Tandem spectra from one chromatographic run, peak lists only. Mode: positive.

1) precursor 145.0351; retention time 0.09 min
mass/charge,height
84.9597,999
97.0076,66
99.0439,41
102.9702,270
120.9807,132
121.9661,70
122.0191,675

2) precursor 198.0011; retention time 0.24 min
mass/charge,height
82.0366,44
114.8930,85
137.0685,526
138.0525,557
139.0559,59
162.0637,178
179.0903,999
179.9908,100
180.0743,348
180.0931,116
181.0774,40
198.0013,74

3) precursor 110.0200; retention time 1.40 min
mass/charge,height
56.9652,52
77.9989,58
79.0180,62
86.0064,44
87.0041,999
88.0231,54
96.0092,143

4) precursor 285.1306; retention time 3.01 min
mass/charge,height
70.0653,89
72.0811,73
86.0964,111
88.0393,112
110.0712,135
130.0652,135
137.8176,62
170.0596,78
170.8362,68
285.1303,999

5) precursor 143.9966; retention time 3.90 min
mass/charge,height
56.9652,175
70.0128,132
79.0180,999
84.9597,817
88.0231,744
97.0076,45
97.0284,48
102.9702,206
120.0236,80
120.9807,119
121.9660,111
122.0191,396

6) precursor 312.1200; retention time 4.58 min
mass/charge,height
95.0852,66
159.0806,78
253.0881,304
271.0986,999
272.1019,66

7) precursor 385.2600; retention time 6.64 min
mass/charge,height
270.1679,999
274.2227,937

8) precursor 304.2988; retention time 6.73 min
mass/charge,height
65.0036,17
66.9108,17
80.0496,196
84.9595,85
90.9765,33
135.1735,17
258.8829,72
276.8918,20
304.2990,999

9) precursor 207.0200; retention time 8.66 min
mass/charge,height
84.9596,42
115.9640,999
116.9719,56
124.0866,40
133.9746,447
156.9907,71
165.1136,100
165.9906,81
184.0016,156

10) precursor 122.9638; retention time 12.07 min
mass/charge,height
56.9652,328
70.0127,199
79.0179,999
88.0230,304

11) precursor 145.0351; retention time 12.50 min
mass/charge,height
56.9652,50
62.9294,67
84.9597,999
97.0076,57
99.0439,68
102.9702,298
116.9719,46
118.9672,45
120.9808,146
121.9661,346
122.0191,693

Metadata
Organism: Homo sapiens
MS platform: Q Exactive
Run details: material: saliva; time: 10:00 h; extract: 80% methanol
Title: SEED - Saliva Dataset
